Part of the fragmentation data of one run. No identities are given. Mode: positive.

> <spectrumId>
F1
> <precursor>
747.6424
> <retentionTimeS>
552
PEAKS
59.062,"12"
88.113,"1"
161.131,"1"
184.071,"5"
185.074,"3"
473.364,"2"
474.366,"4"
474.393,"1"
491.375,"3"
502.403,"5"
523.473,"8"
524.477,"13"
681.619,"4"
687.570,"6"
687.625,"3"
689.586,"1"
703.610,"2"
711.691,"1"
715.662,"1"
715.726,"1"
729.691,"1"
747.639,"100"

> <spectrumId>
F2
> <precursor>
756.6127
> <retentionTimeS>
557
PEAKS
184.072,"3"
337.241,"21"
355.252,"6"
360.352,"1"
373.262,"1"
397.293,"2"
416.309,"1"
636.533,"1"
696.587,"34"
714.596,"1"
754.179,"1"
756.607,"100"

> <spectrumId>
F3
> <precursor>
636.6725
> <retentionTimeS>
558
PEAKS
268.299,"26"
286.310,"4"
296.332,"1"
368.389,"8"
618.655,"31"
619.639,"1"
636.666,"100"

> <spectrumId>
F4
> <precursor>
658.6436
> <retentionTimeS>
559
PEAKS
360.352,"10"
369.351,"3"
640.629,"52"
656.543,"1"
658.647,"100"

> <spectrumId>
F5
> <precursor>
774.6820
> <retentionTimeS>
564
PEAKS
88.113,"64"
184.073,"100"
185.078,"14"
453.394,"8"
467.410,"8"
475.380,"6"
489.394,"5"
573.485,"15"
602.514,"10"
672.631,"4"
689.588,"8"
714.587,"7"
739.719,"5"
756.549,"26"
756.649,"6"
756.678,"5"
756.719,"23"
772.133,"8"

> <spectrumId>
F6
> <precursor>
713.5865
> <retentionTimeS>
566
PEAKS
183.173,"1"
327.229,"2"
345.240,"7"
411.350,"1"
412.350,"1"
439.379,"14"
440.382,"23"
467.410,"10"
468.414,"21"
495.443,"13"
496.446,"37"
523.474,"3"
524.478,"8"
552.508,"1"
711.331,"1"
713.589,"100"

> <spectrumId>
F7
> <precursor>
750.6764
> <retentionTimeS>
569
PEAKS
88.113,"18"
257.215,"1"
439.375,"1"
449.359,"1"
451.379,"4"
453.394,"3"
477.394,"6"
479.413,"2"
491.407,"1"
493.427,"2"
505.424,"2"
519.437,"1"
521.455,"2"
522.523,"1"
547.473,"1"
549.489,"9"
561.485,"1"
563.509,"1"
575.509,"2"
577.516,"2"
717.596,"2"
750.673,"100"

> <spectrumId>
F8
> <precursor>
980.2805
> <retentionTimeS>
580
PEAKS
221.084,"3"
239.098,"1"
281.052,"8"
295.104,"2"
299.062,"1"
341.016,"4"
355.071,"8"
359.024,"1"
369.124,"1"
415.039,"4"
429.087,"12"
489.047,"1"
503.107,"13"
663.499,"2"
822.672,"3"
895.685,"1"
898.710,"2"
922.699,"1"
922.756,"3"
947.771,"19"
963.256,"1"
980.281,"100"

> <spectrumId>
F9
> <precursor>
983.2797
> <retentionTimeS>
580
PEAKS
221.084,"3"
281.051,"4"
282.053,"2"
283.048,"2"
344.016,"3"
355.071,"3"
356.072,"2"
357.067,"2"
429.087,"4"
430.090,"4"
431.090,"5"
432.089,"3"
503.108,"2"
504.111,"2"
505.106,"3"
506.106,"3"
821.663,"2"
898.694,"8"
906.769,"2"
923.619,"3"
925.793,"2"
983.279,"100"

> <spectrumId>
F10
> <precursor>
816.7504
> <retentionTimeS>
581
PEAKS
183.174,"2"
184.073,"3"
243.210,"1"
245.226,"2"
257.211,"2"
261.221,"6"
263.237,"4"
337.275,"2"
517.426,"24"
519.442,"100"
521.457,"44"
543.441,"10"
545.457,"18"
547.473,"6"
571.473,"15"
573.488,"14"
575.503,"2"
599.505,"77"
601.519,"9"
781.671,"6"
799.683,"41"
814.078,"2"

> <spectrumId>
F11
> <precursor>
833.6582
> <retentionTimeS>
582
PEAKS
184.072,"4"
185.076,"1"
517.426,"1"
519.443,"1"
521.452,"1"
541.420,"1"
543.447,"2"
547.461,"1"
557.450,"1"
593.453,"1"
599.499,"1"
621.491,"2"
650.521,"3"
650.585,"1"
773.528,"1"
774.514,"1"
774.568,"4"
816.774,"1"
821.661,"29"
830.947,"1"
831.003,"1"
833.662,"100"

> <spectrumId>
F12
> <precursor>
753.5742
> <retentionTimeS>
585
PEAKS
325.208,"4"
454.395,"7"
469.365,"11"
479.410,"4"
480.409,"11"
493.429,"2"
494.446,"2"
495.439,"3"
496.444,"9"
508.446,"8"
510.469,"2"
524.482,"6"
535.475,"2"
536.473,"4"
538.488,"2"
551.502,"5"
552.507,"15"
578.522,"4"
693.557,"44"
694.511,"4"
735.740,"14"
753.582,"100"

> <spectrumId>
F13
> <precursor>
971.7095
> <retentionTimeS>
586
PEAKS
135.116,"2"
211.210,"2"
261.222,"4"
337.275,"3"
519.445,"4"
543.443,"6"
545.458,"37"
547.472,"44"
569.449,"5"
571.474,"13"
573.489,"8"
575.512,"3"
597.489,"25"
599.499,"10"
601.512,"4"
625.530,"6"
643.466,"5"
846.543,"4"
936.694,"4"
936.780,"3"
936.812,"11"
971.709,"100"

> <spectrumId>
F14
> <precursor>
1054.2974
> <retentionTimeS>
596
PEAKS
207.034,"1"
221.082,"3"
281.051,"4"
295.101,"2"
299.059,"1"
326.964,"1"
341.020,"2"
355.070,"14"
359.025,"1"
400.986,"1"
415.033,"2"
429.088,"7"
489.067,"1"
503.105,"6"
503.125,"1"
577.121,"1"
1037.267,"2"
1050.889,"1"
1054.295,"100"

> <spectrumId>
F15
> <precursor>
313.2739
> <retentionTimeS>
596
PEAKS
55.056,"3"
57.071,"2"
67.053,"1"
67.063,"1"
79.057,"1"
91.054,"50"
92.062,"1"
95.087,"4"
107.083,"1"
109.099,"1"
119.087,"1"
121.026,"1"
123.115,"2"
130.077,"2"
137.130,"1"
139.111,"2"
149.023,"55"
205.085,"29"
215.177,"1"
253.216,"5"
295.246,"7"
313.273,"100"

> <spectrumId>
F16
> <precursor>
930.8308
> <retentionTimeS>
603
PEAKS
313.252,"1"
597.485,"3"
599.491,"1"
600.507,"2"
602.521,"3"
621.481,"1"
624.507,"1"
626.522,"1"
643.469,"2"
645.488,"2"
647.505,"2"
648.501,"1"
648.519,"1"
648.627,"1"
649.515,"1"
650.518,"3"
669.478,"3"
674.524,"1"
912.758,"2"
925.729,"38"
927.788,"1"
930.823,"100"

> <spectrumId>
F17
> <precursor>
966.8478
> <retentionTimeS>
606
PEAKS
88.076,"1"
88.112,"15"
577.521,"1"
603.529,"1"
851.692,"1"
906.644,"1"
906.678,"1"
917.737,"1"
949.795,"1"
966.847,"100"

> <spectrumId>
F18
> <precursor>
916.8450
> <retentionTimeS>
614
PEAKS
88.112,"7"
262.252,"4"
264.268,"6"
575.503,"2"
577.520,"1"
601.518,"1"
603.534,"4"
605.550,"16"
612.608,"10"
615.497,"1"
617.514,"1"
636.629,"1"
856.749,"1"
898.860,"2"
899.771,"3"
916.846,"100"

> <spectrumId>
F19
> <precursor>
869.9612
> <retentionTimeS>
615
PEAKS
261.223,"7"
265.271,"9"
313.275,"11"
479.402,"9"
507.452,"7"
525.465,"19"
543.479,"22"
549.488,"11"
551.508,"8"
573.487,"30"
575.501,"19"
577.519,"23"
587.500,"7"
588.598,"7"
589.596,"9"
597.487,"17"
599.503,"74"
601.519,"11"
837.739,"16"
851.752,"8"
853.741,"8"
855.746,"100"

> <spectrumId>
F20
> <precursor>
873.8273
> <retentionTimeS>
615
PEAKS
243.211,"3"
261.221,"8"
262.225,"4"
263.237,"7"
264.241,"3"
313.274,"5"
314.277,"3"
339.290,"3"
573.489,"33"
574.492,"55"
575.503,"71"
576.506,"100"
577.519,"34"
578.523,"56"
599.504,"62"
600.507,"95"
601.520,"14"
602.522,"30"
604.537,"3"
838.738,"12"
856.748,"74"
870.960,"5"

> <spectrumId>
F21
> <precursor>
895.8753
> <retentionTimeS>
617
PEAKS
88.112,"11"
262.250,"7"
264.264,"9"
394.395,"5"
551.503,"26"
575.512,"7"
577.516,"9"
579.527,"5"
590.522,"6"
591.541,"6"
593.835,"7"
597.499,"5"
599.503,"6"
610.485,"9"
614.620,"6"
615.630,"8"
623.504,"13"
829.714,"7"
853.727,"12"
879.751,"10"
892.739,"100"
892.831,"8"

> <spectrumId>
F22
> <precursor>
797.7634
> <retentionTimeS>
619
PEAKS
239.236,"1"
495.442,"7"
496.445,"14"
523.474,"50"
524.477,"100"
551.506,"18"
552.508,"52"
579.538,"4"
580.539,"11"

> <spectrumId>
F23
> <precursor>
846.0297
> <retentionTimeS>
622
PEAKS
184.073,"14"
238.244,"9"
264.261,"11"
265.272,"10"
266.272,"20"
311.256,"10"
497.438,"9"
523.471,"22"
547.476,"51"
548.477,"15"
549.488,"90"
551.497,"16"
551.507,"18"
573.488,"100"
575.503,"80"
577.518,"25"
587.602,"20"
588.604,"35"
600.509,"14"
601.525,"37"
827.715,"97"
829.715,"12"

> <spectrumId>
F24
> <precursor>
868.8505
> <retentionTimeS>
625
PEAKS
236.236,"2"
250.254,"1"
262.253,"9"
264.268,"13"
392.387,"1"
584.579,"1"
585.484,"1"
586.488,"1"
586.594,"10"
600.505,"1"
611.508,"1"
612.506,"1"
612.608,"9"
614.624,"4"
865.943,"1"
868.850,"100"

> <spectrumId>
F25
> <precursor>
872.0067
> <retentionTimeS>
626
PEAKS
262.252,"13"
264.268,"16"
551.504,"27"
573.490,"34"
574.497,"11"
575.503,"100"
576.507,"12"
577.520,"20"
586.590,"19"
587.591,"10"
588.601,"13"
589.501,"10"
598.505,"16"
599.504,"57"
600.493,"10"
601.519,"33"
603.538,"12"
614.610,"13"
837.737,"15"
855.738,"26"
868.747,"30"
868.846,"15"

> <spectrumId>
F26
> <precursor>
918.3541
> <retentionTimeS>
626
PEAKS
601.519,"2"
603.535,"2"
611.880,"2"
611.918,"1"
612.888,"16"
613.894,"100"
614.899,"17"
915.398,"1"
918.356,"69"

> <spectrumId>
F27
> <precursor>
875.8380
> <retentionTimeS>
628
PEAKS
263.237,"5"
264.240,"3"
265.252,"3"
313.274,"3"
339.290,"3"
551.504,"2"
552.507,"3"
573.488,"3"
574.492,"7"
575.504,"59"
576.507,"87"
577.519,"57"
578.522,"85"
579.533,"3"
580.539,"5"
601.520,"60"
602.523,"100"
603.535,"6"
604.538,"14"
840.755,"5"
858.765,"26"
872.966,"4"

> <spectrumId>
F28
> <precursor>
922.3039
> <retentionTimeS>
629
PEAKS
577.519,"1"
601.519,"1"
612.883,"1"
616.901,"1"
623.507,"1"
633.863,"1"
634.866,"1"
649.535,"1"
922.304,"100"

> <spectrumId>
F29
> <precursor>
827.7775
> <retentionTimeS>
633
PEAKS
161.133,"1"
184.073,"1"
239.236,"1"
240.239,"1"
369.353,"2"
523.474,"1"
524.475,"4"
525.479,"6"
526.480,"3"
551.505,"7"
552.508,"33"
553.392,"1"
553.511,"48"
554.513,"46"
579.532,"1"
580.538,"3"
581.540,"5"
582.544,"4"
809.804,"1"
825.121,"1"
827.783,"100"

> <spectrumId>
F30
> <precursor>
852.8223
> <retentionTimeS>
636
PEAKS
239.236,"2"
240.240,"1"
265.251,"1"
549.488,"2"
550.491,"5"
551.502,"21"
552.508,"51"
553.511,"53"
577.520,"23"
578.524,"88"
579.527,"100"
580.540,"2"
581.542,"2"
606.554,"2"
607.558,"3"
835.767,"3"
850.046,"1"

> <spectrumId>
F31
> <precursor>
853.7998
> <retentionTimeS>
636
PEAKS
239.235,"1"
240.240,"1"
524.475,"1"
550.494,"2"
551.502,"6"
552.508,"17"
553.511,"25"
554.514,"19"
577.521,"5"
578.524,"19"
579.527,"45"
580.531,"36"
581.544,"1"
582.546,"1"
607.562,"1"
608.559,"1"
836.769,"1"
851.045,"1"
853.799,"100"

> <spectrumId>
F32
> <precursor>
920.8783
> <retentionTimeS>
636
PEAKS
88.112,"28"
264.270,"2"
575.499,"1"
577.520,"6"
578.522,"5"
603.532,"1"
604.533,"2"
612.606,"1"
614.624,"4"
615.538,"1"
638.514,"1"
860.782,"2"
903.868,"1"
917.898,"1"
920.869,"100"

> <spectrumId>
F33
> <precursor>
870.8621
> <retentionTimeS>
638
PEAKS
236.237,"1"
264.268,"22"
392.388,"2"
577.518,"1"
586.590,"2"
588.507,"1"
600.505,"1"
603.541,"2"
614.522,"2"
614.623,"21"
870.863,"100"

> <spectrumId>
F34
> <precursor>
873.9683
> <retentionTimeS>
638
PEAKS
264.267,"11"
265.273,"5"
552.524,"5"
573.491,"7"
574.491,"15"
575.505,"100"
576.507,"40"
577.520,"83"
578.526,"7"
591.535,"14"
592.544,"5"
598.499,"5"
599.503,"14"
600.506,"24"
601.521,"100"
602.524,"10"
603.534,"25"
615.640,"6"
617.630,"7"
856.749,"20"
857.765,"19"
870.768,"24"

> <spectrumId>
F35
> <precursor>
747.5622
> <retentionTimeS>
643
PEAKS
133.100,"1"
135.116,"2"
147.115,"2"
149.131,"2"
161.131,"3"
175.147,"1"
185.074,"1"
189.164,"2"
203.185,"2"
215.179,"2"
243.210,"2"
247.242,"1"
259.242,"2"
273.254,"1"
287.273,"3"
319.193,"36"
337.206,"8"
361.310,"1"
369.351,"42"
379.218,"15"
379.281,"3"
747.562,"100"

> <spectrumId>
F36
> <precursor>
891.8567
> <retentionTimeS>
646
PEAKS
575.501,"2"
576.509,"3"
577.520,"11"
578.523,"18"
589.519,"9"
590.523,"19"
591.535,"39"
592.539,"100"
593.551,"9"
594.555,"15"
603.536,"26"
604.540,"52"
605.551,"4"
606.556,"8"
617.552,"10"
618.555,"23"
874.798,"4"
888.940,"2"

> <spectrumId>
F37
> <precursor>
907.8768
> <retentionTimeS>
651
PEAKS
265.253,"2"
266.255,"2"
577.519,"18"
578.522,"31"
579.525,"4"
580.531,"3"
603.535,"7"
604.539,"33"
605.544,"72"
606.550,"91"
607.560,"100"
608.564,"90"
609.574,"9"
610.577,"7"
632.567,"3"
633.578,"16"
634.586,"30"
883.775,"7"
890.820,"6"

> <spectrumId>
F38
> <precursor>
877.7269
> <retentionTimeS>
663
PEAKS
184.071,"1"
239.235,"1"
265.251,"2"
575.502,"5"
576.507,"6"
577.519,"49"
578.522,"100"
579.533,"3"
580.536,"6"
597.485,"2"
599.500,"1"
603.535,"29"
604.539,"59"
606.557,"2"
607.568,"1"
860.780,"5"
874.975,"2"
877.729,"87"

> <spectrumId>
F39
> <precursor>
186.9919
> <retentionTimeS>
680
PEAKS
55.055,"4"
67.055,"1"
83.086,"1"
85.947,"9"
88.020,"7"
88.116,"2"
91.054,"2"
95.083,"1"
104.992,"100"
110.950,"5"
127.956,"44"
134.106,"3"
145.099,"12"
145.967,"3"
151.078,"2"
152.073,"2"
169.967,"40"
186.995,"34"

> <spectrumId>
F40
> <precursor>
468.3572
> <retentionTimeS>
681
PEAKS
159.040,"3"
188.043,"7"
189.052,"4"
202.059,"23"
244.106,"2"
257.115,"3"
327.190,"1"
355.221,"1"
384.266,"1"
397.269,"1"
408.945,"1"
411.323,"1"
425.339,"20"
453.333,"3"
468.357,"100"

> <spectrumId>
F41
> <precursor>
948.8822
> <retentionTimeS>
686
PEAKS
369.352,"4"
549.490,"17"
551.504,"5"
563.508,"11"
577.519,"58"
579.530,"3"
591.535,"12"
605.551,"8"
647.597,"15"
649.612,"100"
650.599,"7"
651.609,"18"
661.614,"11"
663.628,"13"
675.630,"80"
677.641,"15"
677.659,"10"
689.649,"11"
691.662,"7"
703.662,"9"
870.706,"5"
945.823,"5"

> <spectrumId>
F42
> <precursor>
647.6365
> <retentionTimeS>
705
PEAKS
57.034,"1"
57.071,"1"
71.088,"1"
85.101,"1"
369.339,"1"
587.728,"1"
587.865,"1"
645.527,"1"
645.552,"1"
645.584,"1"
647.635,"100"

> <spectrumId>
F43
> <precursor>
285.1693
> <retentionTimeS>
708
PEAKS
57.075,"3"
70.071,"2"
88.112,"4"
116.955,"2"
155.029,"27"
165.003,"36"
173.044,"7"
181.014,"6"
183.009,"9"
199.024,"8"
202.966,"3"
203.106,"5"
206.931,"4"
225.051,"12"
225.148,"7"
229.103,"15"
240.237,"3"
241.000,"2"
241.155,"3"
243.131,"4"
243.190,"4"
285.167,"100"

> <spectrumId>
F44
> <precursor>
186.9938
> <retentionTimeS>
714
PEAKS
55.057,"2"
85.945,"5"
88.021,"5"
88.031,"1"
88.112,"2"
95.083,"1"
103.051,"1"
104.992,"100"
110.953,"2"
111.081,"1"
123.080,"1"
127.075,"2"
127.084,"1"
127.124,"1"
127.955,"36"
145.097,"9"
151.075,"2"
151.115,"2"
169.966,"39"
186.993,"20"

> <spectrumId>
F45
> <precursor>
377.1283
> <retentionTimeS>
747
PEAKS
98.975,"4"
128.952,"2"
197.079,"1"
214.954,"3"
217.053,"8"
235.064,"5"
256.884,"2"
256.964,"100"
261.042,"11"
274.974,"22"
279.053,"5"
292.987,"1"
298.893,"4"
316.904,"7"
317.021,"5"
359.235,"1"
377.128,"29"

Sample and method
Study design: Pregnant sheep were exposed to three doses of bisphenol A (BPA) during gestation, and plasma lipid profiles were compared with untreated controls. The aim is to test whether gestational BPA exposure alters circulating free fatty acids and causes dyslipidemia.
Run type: pooled QC
Dataset: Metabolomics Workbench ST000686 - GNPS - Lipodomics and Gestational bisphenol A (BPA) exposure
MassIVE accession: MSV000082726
